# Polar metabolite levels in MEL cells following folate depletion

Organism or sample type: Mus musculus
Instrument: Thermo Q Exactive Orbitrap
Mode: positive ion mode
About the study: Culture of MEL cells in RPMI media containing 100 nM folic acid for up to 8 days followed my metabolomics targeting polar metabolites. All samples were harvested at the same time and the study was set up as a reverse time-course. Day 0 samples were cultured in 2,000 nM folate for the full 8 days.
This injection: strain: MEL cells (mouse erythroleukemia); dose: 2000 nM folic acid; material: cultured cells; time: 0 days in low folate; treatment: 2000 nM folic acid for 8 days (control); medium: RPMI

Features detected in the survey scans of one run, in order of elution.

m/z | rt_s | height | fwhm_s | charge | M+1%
225.016 | 731 | 1.4e5 | 16 | - | -
384.967 | 731 | 1.0e5 | 40 | - | -
846.948 | 731 | 1.0e5 | 12 | - | -
127.039 | 731 | 9.7e4 | 21 | - | -
862.917 | 731 | 7.3e4 | 9 | - | -
170.117 | 731 | 6.7e4 | 139 | - | -
98.984 | 731 | 6.5e4 | 9 | - | -
362.985 | 733 | 7.0e5 | 14 | - | -
310.008 | 733 | 2.5e5 | 14 | - | -
400.970 | 733 | 1.4e5 | 14 | - | -
680.998 | 733 | 1.2e5 | 12 | - | -
358.029 | 733 | 1.2e5 | 16 | - | -
702.981 | 733 | 1.0e5 | 12 | - | -
386.061 | 733 | 7.1e4 | 12 | - | -
426.966 | 733 | 6.8e4 | 13 | - | -
292.982 | 733 | 6.7e4 | 16 | - | -
210.061 | 738 | 5.9e5 | 14 | - | -
256.030 | 738 | 3.9e5 | 13 | 1 | 11
297.056 | 738 | 2.7e5 | 14 | 1 | 18
218.975 | 738 | 9.8e4 | 14 | - | -
193.034 | 738 | 8.2e4 | 12 | - | -
142.938 | 738 | 7.7e4 | 14 | - | -
482.934 | 738 | 7.7e4 | 13 | - | -
112.049 | 738 | 6.0e4 | 19 | - | -
313.034 | 739 | 1.3e5 | 12 | - | -
274.040 | 739 | 7.8e4 | 14 | - | -
266.966 | 739 | 6.3e4 | 26 | - | -
272.007 | 740 | 2.6e5 | 13 | 1 | 9
230.990 | 740 | 1.5e5 | 14 | - | -
289.980 | 740 | 6.2e4 | 19 | - | -
364.203 | 741 | 1.3e5 | 17 | 2 | 39
505.961 | 742 | 5.8e5 | 13 | - | -
371.013 | 742 | 5.0e5 | 14 | 1 | 7
353.003 | 742 | 4.9e5 | 14 | 1 | 8
154.044 | 742 | 3.2e5 | 530 | - | -
236.998 | 742 | 1.1e5 | 37 | - | -
522.988 | 742 | 9.7e4 | 14 | 1 | 15
285.199 | 742 | 8.7e4 | 93 | - | -
148.097 | 742 | 7.9e4 | 191 | - | -
521.938 | 743 | 2.8e5 | 14 | - | -
146.980 | 745 | 6.7e5 | 258 | - | -
202.180 | 745 | 4.5e5 | 532 | - | -
112.051 | 745 | 1.3e5 | 19 | - | -
507.961 | 745 | 1.2e5 | 13 | - | -
214.647 | 745 | 8.0e4 | 23 | - | -
562.964 | 745 | 7.1e4 | 16 | - | -
464.081 | 745 | 6.9e4 | 10 | - | -
543.958 | 745 | 6.4e4 | 11 | - | -
136.022 | 745 | 6.2e4 | 216 | - | -
392.995 | 745 | 6.1e4 | 19 | - | -
505.975 | 746 | 2.6e5 | 13 | 1 | 5
606.084 | 747 | 4.7e5 | 16 | 1 | 17
404.025 | 747 | 3.6e5 | 18 | 1 | 10
543.920 | 747 | 7.9e4 | 15 | - | -
527.956 | 747 | 6.5e4 | 14 | - | -
184.133 | 747 | 6.0e4 | 143 | - | -
324.059 | 747 | 5.9e4 | 22 | - | -
369.249 | 754 | 6.2e5 | 22 | 1 | 18
185.128 | 754 | 1.7e5 | 23 | - | -
744.680 | 754 | 1.4e5 | 26 | - | -
744.589 | 754 | 1.2e5 | 21 | - | -
383.014 | 754 | 7.9e4 | 14 | - | -
202.647 | 756 | 1.6e5 | 21 | 2 | 22
744.770 | 756 | 1.1e5 | 23 | - | -
133.097 | 759 | 7.1e5 | 19 | 1 | 5
115.087 | 759 | 2.5e5 | 19 | - | -
407.985 | 759 | 1.3e5 | 19 | - | -
70.065 | 759 | 5.8e4 | 19 | - | -
744.861 | 761 | 1.0e5 | 23 | - | -
404.286 | 761 | 6.2e4 | 21 | - | -
179.128 | 763 | 1.7e5 | 28 | - | -
147.168 | 763 | 1.3e5 | 23 | - | -
744.953 | 763 | 1.1e5 | 12 | - | -
744.496 | 763 | 7.1e4 | 12 | - | -
357.249 | 765 | 6.3e5 | 23 | 1 | 18
424.102 | 765 | 7.0e4 | 12 | 1 | 13
247.166 | 768 | 8.4e4 | 190 | - | -
129.139 | 768 | 7.2e4 | 26 | - | -
330.072 | 768 | 6.4e4 | 36 | - | -
189.135 | 770 | 2.1e5 | 19 | - | -
245.233 | 770 | 8.2e4 | 26 | - | -
233.915 | 770 | 7.8e4 | 121 | - | -
275.207 | 770 | 6.8e4 | 13 | - | -
144.102 | 773 | 6.1e5 | 16 | 1 | 8
988.526 | 773 | 7.4e4 | 23 | - | -
340.063 | 777 | 4.3e5 | 16 | 1 | 10
328.057 | 777 | 2.3e5 | 11 | 1 | 11
243.157 | 777 | 2.1e5 | 25 | - | -
988.586 | 777 | 1.9e5 | 12 | - | -
526.997 | 779 | 3.7e5 | 14 | 1 | 12
390.959 | 780 | 8.4e4 | 30 | 1 | 25
988.822 | 780 | 8.2e4 | 9 | - | -
177.033 | 780 | 5.8e4 | 12 | - | -
561.944 | 784 | 6.3e5 | 17 | 1 | 12
545.980 | 784 | 3.6e5 | 15 | 1 | 9
563.977 | 784 | 3.5e5 | 15 | 1 | 26
567.961 | 784 | 1.0e5 | 18 | - | -
988.704 | 784 | 7.8e4 | 11 | - | -
545.965 | 784 | 3.4e5 | 14 | 1 | 36
372.035 | 784 | 2.6e5 | 10 | 1 | 12
364.065 | 784 | 1.0e5 | 23 | 1 | 8
262.050 | 784 | 8.6e4 | 9 | - | -
583.926 | 785 | 1.9e5 | 22 | - | -
586.993 | 785 | 1.3e5 | 15 | - | -
562.993 | 785 | 1.2e5 | 15 | - | -
152.057 | 787 | 1.5e5 | 32 | - | -
444.031 | 787 | 3.8e5 | 18 | 1 | 11
598.068 | 788 | 2.4e5 | 14 | 1 | 18
405.009 | 788 | 2.2e5 | 13 | 1 | 11
127.061 | 788 | 1.3e5 | 37 | - | -
422.035 | 788 | 7.9e4 | 16 | 1 | 11
603.023 | 788 | 6.3e4 | 16 | - | -
102.128 | 790 | 2.3e5 | 307 | - | -
257.153 | 790 | 1.2e5 | 14 | - | -
714.892 | 796 | 4.7e5 | 43 | - | -
714.392 | 796 | 2.2e5 | 16 | - | -
477.063 | 796 | 1.5e5 | 12 | 1 | 14
779.973 | 796 | 1.3e5 | 30 | - | -
659.748 | 796 | 9.1e4 | 27 | - | -
290.123 | 797 | 2.5e5 | 67 | - | -
715.059 | 797 | 2.0e5 | 34 | - | -
779.336 | 797 | 1.7e5 | 31 | - | -
857.268 | 797 | 1.3e5 | 30 | - | -
857.169 | 797 | 1.0e5 | 12 | - | -
857.368 | 802 | 1.5e5 | 19 | - | -
779.700 | 803 | 3.9e5 | 34 | - | -
779.609 | 803 | 3.6e5 | 33 | - | -
857.569 | 803 | 1.3e5 | 28 | - | -
714.809 | 805 | 8.3e5 | 30 | - | -
714.642 | 805 | 7.5e5 | 40 | - | -
255.097 | 805 | 6.5e5 | 42 | - | -
714.558 | 805 | 6.4e5 | 39 | - | -
714.475 | 805 | 3.8e5 | 45 | 2 | 107
779.426 | 805 | 3.6e5 | 28 | - | -
779.791 | 805 | 2.9e5 | 25 | - | -
857.468 | 805 | 1.6e5 | 25 | - | -
715.143 | 805 | 1.5e5 | 30 | - | -
779.244 | 805 | 1.3e5 | 13 | - | -
247.093 | 805 | 1.3e5 | 61 | - | -
151.096 | 805 | 9.3e4 | 233 | - | -
715.226 | 805 | 7.8e4 | 24 | - | -
952.521 | 805 | 6.9e4 | 7 | - | -
142.948 | 805 | 6.4e4 | 96 | - | -
779.518 | 806 | 3.6e5 | 36 | - | -
167.154 | 806 | 3.1e5 | 259 | - | -
659.825 | 806 | 1.3e5 | 16 | - | -
659.901 | 806 | 9.5e4 | 15 | - | -
933.346 | 806 | 5.8e4 | 6 | - | -
659.979 | 808 | 6.4e4 | 7 | - | -
857.769 | 811 | 7.4e4 | 21 | - | -
272.112 | 812 | 8.9e4 | 64 | 1 | 5
779.882 | 814 | 1.8e5 | 37 | - | -
256.101 | 814 | 7.2e4 | 38 | - | -
991.493 | 815 | 1.2e5 | 6 | - | -
539.993 | 815 | 8.1e4 | 18 | 1 | 11
952.520 | 815 | 6.0e4 | 6 | - | -
186.196 | 817 | 1.8e5 | 288 | - | -
857.670 | 817 | 1.2e5 | 10 | - | -
991.680 | 817 | 1.1e5 | 9 | - | -
835.364 | 817 | 9.5e4 | 6 | - | -
149.013 | 817 | 8.4e4 | 73 | - | -
216.632 | 817 | 8.2e4 | 21 | - | -
212.212 | 818 | 2.2e5 | 181 | - | -
793.745 | 818 | 6.6e4 | 10 | - | -
141.139 | 820 | 2.7e5 | 330 | - | -
933.347 | 820 | 2.0e5 | 13 | - | -
171.185 | 820 | 1.2e5 | 51 | - | -
881.604 | 820 | 1.0e5 | 18 | - | -
933.229 | 820 | 8.5e4 | 7 | - | -
779.244 | 821 | 9.8e4 | 6 | - | -
933.641 | 823 | 1.7e5 | 6 | - | -
991.743 | 823 | 1.1e5 | 13 | - | -
218.186 | 823 | 8.8e4 | 61 | - | -
130.086 | 824 | 2.9e5 | 21 | - | -
154.124 | 824 | 2.1e5 | 19 | - | -
793.545 | 824 | 1.5e5 | 15 | - | -
991.804 | 824 | 1.3e5 | 15 | - | -
835.201 | 824 | 8.1e4 | 7 | - | -
933.522 | 826 | 1.6e5 | 9 | - | -
881.713 | 826 | 1.1e5 | 15 | - | -
835.311 | 826 | 8.3e4 | 13 | - | -
933.404 | 827 | 1.3e5 | 6 | - | -
90.095 | 827 | 9.5e4 | 16 | - | -
128.071 | 827 | 8.9e4 | 45 | - | -
135.088 | 827 | 7.2e4 | 16 | - | -
933.462 | 828 | 1.1e5 | 9 | - | -
793.644 | 828 | 1.1e5 | 12 | - | -
199.091 | 828 | 7.0e4 | 21 | - | -
184.181 | 830 | 5.5e5 | 324 | - | -
143.154 | 830 | 2.6e5 | 339 | 1 | 9
793.543 | 830 | 1.0e5 | 6 | - | -
197.017 | 830 | 8.1e4 | 101 | - | -
145.985 | 830 | 7.5e4 | 191 | - | -
881.771 | 830 | 5.8e4 | 12 | - | -
991.489 | 831 | 8.4e4 | 6 | - | -
217.191 | 831 | 7.3e4 | 190 | - | -
715.058 | 831 | 7.0e4 | 7 | - | -
175.119 | 833 | 8.1e5 | 6 | - | -
933.405 | 833 | 9.3e4 | 13 | - | -
185.165 | 836 | 5.8e4 | 49 | - | -
933.287 | 837 | 1.4e5 | 6 | - | -
558.003 | 837 | 6.8e4 | 18 | - | -
933.462 | 839 | 9.6e4 | 6 | - | -
202.921 | 839 | 8.9e4 | 55 | - | -
162.929 | 842 | 1.0e5 | 63 | - | -
715.058 | 843 | 7.2e4 | 6 | - | -
210.196 | 845 | 2.8e5 | 318 | - | -
714.391 | 845 | 1.2e5 | 18 | - | -
933.522 | 846 | 9.5e4 | 7 | - | -
144.927 | 846 | 7.2e4 | 64 | - | -
779.975 | 848 | 1.3e5 | 4 | - | -
779.335 | 848 | 1.2e5 | 9 | - | -
70.065 | 849 | 2.6e5 | 9 | - | -
175.107 | 849 | 2.0e5 | 29 | - | -
175.056 | 849 | 1.2e5 | 9 | - | -
708.510 | 849 | 6.8e4 | 32 | - | -
175.110 | 851 | 6.3e5 | 18 | - | -
175.180 | 851 | 1.8e5 | 12 | - | -
185.184 | 851 | 6.6e4 | 51 | - | -
175.125 | 852 | 5.0e5 | 6 | - | -
138.105 | 852 | 1.8e5 | 6 | - | -
253.096 | 852 | 1.0e5 | 24 | - | -
235.056 | 852 | 9.3e4 | 26 | - | -
198.001 | 854 | 8.2e4 | 120 | - | -
175.126 | 855 | 6.2e5 | 16 | - | -
175.041 | 855 | 1.5e5 | 10 | - | -
145.170 | 855 | 7.8e4 | 329 | - | -
185.165 | 855 | 7.1e4 | 7 | - | -
276.074 | 855 | 6.3e4 | 6 | - | -
70.065 | 857 | 5.2e5 | 6 | - | -
714.474 | 857 | 3.2e5 | 4 | - | -
175.103 | 857 | 1.5e5 | 13 | - | -
228.232 | 857 | 9.3e4 | 193 | - | -
539.992 | 857 | 7.7e4 | 20 | - | -
102.055 | 857 | 6.9e4 | 15 | - | -
253.058 | 857 | 5.9e4 | 16 | - | -
158.092 | 858 | 5.1e5 | 25 | - | -
213.075 | 858 | 1.5e5 | 23 | - | -
558.987 | 858 | 1.4e5 | 16 | - | -
112.112 | 858 | 1.2e5 | 50 | - | -
128.082 | 858 | 1.2e5 | 6 | - | -
184.130 | 858 | 1.2e5 | 26 | - | -
91.743 | 858 | 8.2e4 | 13 | - | -
545.324 | 858 | 7.1e4 | 8 | - | -
319.030 | 858 | 7.0e4 | 18 | - | -
235.047 | 858 | 6.9e4 | 19 | - | -
409.158 | 858 | 6.0e4 | 16 | - | -
386.206 | 860 | 5.8e5 | 13 | - | -
219.108 | 860 | 5.5e5 | 20 | - | -
371.212 | 860 | 5.1e5 | 13 | - | -
174.088 | 860 | 2.7e5 | 23 | - | -
714.809 | 860 | 2.5e5 | 16 | - | -
714.975 | 860 | 2.3e5 | 9 | - | -
157.108 | 860 | 1.3e5 | 21 | - | -
292.197 | 860 | 1.0e5 | 10 | - | -
235.098 | 860 | 8.2e4 | 12 | - | -
381.220 | 860 | 8.0e4 | 12 | - | -
155.107 | 860 | 6.4e4 | 15 | - | -
387.176 | 860 | 5.9e4 | 13 | - | -
160.181 | 860 | 5.7e4 | 7 | - | -
112.087 | 861 | 5.5e5 | 22 | - | -
173.103 | 861 | 5.2e5 | 22 | - | -
116.071 | 861 | 4.1e5 | 32 | - | -
129.113 | 861 | 2.8e5 | 18 | - | -
779.608 | 861 | 2.7e5 | 9 | - | -
254.092 | 861 | 2.4e5 | 22 | - | -
393.194 | 861 | 2.0e5 | 13 | - | -
136.103 | 861 | 1.3e5 | 22 | - | -
114.055 | 861 | 1.2e5 | 31 | - | -
237.196 | 861 | 6.0e4 | 9 | - | -
219.083 | 863 | 4.1e5 | 25 | - | -
145.108 | 863 | 3.5e5 | 22 | - | -
138.105 | 863 | 3.3e5 | 22 | - | -
175.057 | 863 | 2.4e5 | 19 | - | -
213.066 | 863 | 1.1e5 | 15 | - | -
241.064 | 863 | 1.0e5 | 19 | - | -
179.090 | 863 | 8.6e4 | 22 | - | -
372.215 | 863 | 7.8e4 | 10 | - | -
464.373 | 863 | 7.6e4 | 62 | - | -
387.210 | 863 | 7.6e4 | 13 | - | -
238.114 | 863 | 5.8e4 | 6 | - | -
144.982 | 864 | 8.1e5 | 13 | - | -
714.476 | 864 | 2.0e5 | 7 | - | -
350.234 | 864 | 2.0e5 | 10 | - | -
359.238 | 864 | 1.8e5 | 14 | - | -
175.042 | 864 | 1.5e5 | 9 | - | -
131.101 | 864 | 1.2e5 | 22 | - | -
148.108 | 864 | 1.1e5 | 23 | - | -
207.109 | 864 | 1.1e5 | 21 | - | -
156.149 | 864 | 9.1e4 | 332 | - | -
991.677 | 864 | 7.6e4 | 6 | - | -
175.112 | 865 | 7.4e5 | 12 | - | -
146.092 | 865 | 2.3e5 | 26 | - | -
198.104 | 865 | 1.1e5 | 18 | - | -
150.112 | 865 | 9.8e4 | 523 | - | -
763.324 | 865 | 9.2e4 | 6 | - | -
87.092 | 865 | 8.9e4 | 337 | - | -
91.743 | 865 | 7.1e4 | 13 | - | -
437.345 | 865 | 6.9e4 | 65 | - | -
184.124 | 867 | 4.5e5 | 26 | - | -
185.118 | 867 | 7.7e4 | 25 | - | -
279.093 | 867 | 6.3e4 | 37 | - | -
582.271 | 867 | 5.8e4 | 6 | - | -
245.233 | 868 | 2.7e5 | 55 | - | -
428.036 | 868 | 1.3e5 | 18 | - | -
203.183 | 868 | 7.0e4 | 155 | - | -
391.052 | 868 | 5.9e4 | 26 | - | -
150.027 | 868 | 5.8e4 | 9 | - | -
175.113 | 870 | 5.1e5 | 10 | - | -
175.132 | 870 | 9.2e4 | 21 | - | -
257.153 | 871 | 7.8e4 | 7 | - | -
117.139 | 871 | 7.7e4 | 53 | - | -
175.103 | 871 | 7.4e4 | 6 | - | -
148.060 | 871 | 6.7e4 | 102 | - | -
212.164 | 871 | 6.0e4 | 159 | - | -
714.725 | 873 | 3.0e5 | 15 | - | -
714.392 | 873 | 1.3e5 | 7 | - | -
175.182 | 873 | 1.3e5 | 6 | - | -
247.165 | 873 | 9.4e4 | 49 | - | -
237.196 | 873 | 6.0e4 | 226 | - | -
436.342 | 876 | 1.8e5 | 520 | - | -
90.055 | 876 | 7.0e4 | 6 | - | -
175.127 | 877 | 3.8e5 | 7 | - | -
159.149 | 877 | 2.3e5 | 331 | - | -
714.477 | 877 | 1.6e5 | 9 | - | -
175.131 | 877 | 1.3e5 | 19 | - | -
144.138 | 877 | 1.1e5 | 330 | - | -
217.191 | 877 | 8.8e4 | 263 | - | -
227.175 | 877 | 6.1e4 | 66 | - | -
155.107 | 877 | 6.0e4 | 223 | - | -
175.042 | 877 | 5.9e4 | 13 | - | -
246.133 | 877 | 5.8e4 | 95 | - | -
230.139 | 877 | 5.7e4 | 96 | - | -
182.165 | 879 | 2.3e5 | 294 | - | -
257.153 | 879 | 8.3e4 | 9 | - | -
148.097 | 879 | 7.3e4 | 263 | - | -
252.163 | 880 | 1.7e5 | 24 | 2 | 28
138.105 | 882 | 8.7e4 | 7 | - | -
714.894 | 883 | 1.1e5 | 9 | - | -
198.112 | 885 | 6.8e4 | 266 | - | -
714.476 | 886 | 8.6e4 | 13 | - | -
247.093 | 889 | 6.9e4 | 111 | - | -
714.644 | 891 | 1.5e5 | 10 | - | -
175.111 | 891 | 1.1e5 | 13 | - | -
156.077 | 891 | 8.9e4 | 132 | - | -
779.699 | 894 | 5.7e4 | 6 | - | -
714.476 | 900 | 6.3e4 | 11 | 2 | 48
779.609 | 901 | 6.0e4 | 6 | - | -
158.117 | 918 | 6.2e4 | 252 | - | -
714.476 | 921 | 6.4e4 | 6 | - | -
714.727 | 924 | 9.0e4 | 20 | - | -
151.096 | 927 | 7.7e4 | 266 | - | -
257.933 | 930 | 6.3e4 | 18 | - | -
120.102 | 931 | 7.4e4 | 234 | - | -
185.092 | 940 | 5.8e4 | 247 | - | -
116.045 | 952 | 6.4e4 | 50 | - | -
176.139 | 960 | 7.0e4 | 83 | - | -
270.148 | 963 | 5.7e4 | 60 | - | -
257.153 | 996 | 7.1e4 | 8 | - | -
287.244 | 998 | 2.4e5 | 62 | 1 | 12
285.199 | 998 | 6.5e4 | 251 | - | -
179.990 | 1014 | 5.8e4 | 157 | - | -
163.133 | 1016 | 5.9e4 | 260 | - | -
159.168 | 1038 | 1.1e5 | 101 | - | -
257.153 | 1038 | 9.1e4 | 42 | - | -
311.945 | 1043 | 5.7e4 | 136 | - | -
157.133 | 1047 | 1.6e5 | 324 | - | -
256.983 | 1063 | 5.8e4 | 123 | - | -
233.967 | 1064 | 9.1e4 | 166 | - | -
346.982 | 1067 | 7.2e4 | 153 | - | -
126.055 | 1072 | 8.3e4 | 269 | - | -
250.994 | 1073 | 5.9e4 | 107 | - | -
198.001 | 1078 | 1.4e5 | 196 | - | -
155.990 | 1078 | 7.6e4 | 143 | - | -
375.937 | 1078 | 5.8e4 | 105 | - | -
221.017 | 1078 | 5.7e4 | 229 | - | -
351.937 | 1084 | 1.2e5 | 141 | - | -
297.960 | 1085 | 6.5e4 | 103 | - | -
197.017 | 1102 | 1.9e5 | 175 | - | -
374.903 | 1106 | 1.3e5 | 143 | - | -
273.960 | 1108 | 1.2e5 | 107 | - | -
174.001 | 1109 | 8.4e4 | 142 | - | -
102.013 | 1111 | 8.9e4 | 140 | - | -
181.939 | 1111 | 8.7e4 | 26 | - | -
257.153 | 1111 | 7.5e4 | 9 | - | -
120.023 | 1112 | 8.5e4 | 131 | - | -
143.040 | 1114 | 6.3e5 | 157 | - | -
296.926 | 1114 | 1.2e5 | 65 | - | -
362.897 | 1116 | 6.9e4 | 15 | - | -
89.107 | 1117 | 2.3e5 | 87 | - | -
119.039 | 1117 | 1.5e5 | 95 | - | -
263.146 | 1117 | 9.9e4 | 24 | - | -
218.948 | 1117 | 9.9e4 | 25 | - | -
145.019 | 1117 | 7.0e4 | 72 | - | -
168.946 | 1118 | 7.7e5 | 8 | - | -
147.168 | 1118 | 4.1e5 | 165 | - | -
128.071 | 1118 | 5.9e4 | 256 | - | -
250.051 | 1121 | 7.8e4 | 11 | - | -
140.971 | 1127 | 6.4e5 | 19 | - | -
162.929 | 1127 | 3.4e5 | 14 | - | -
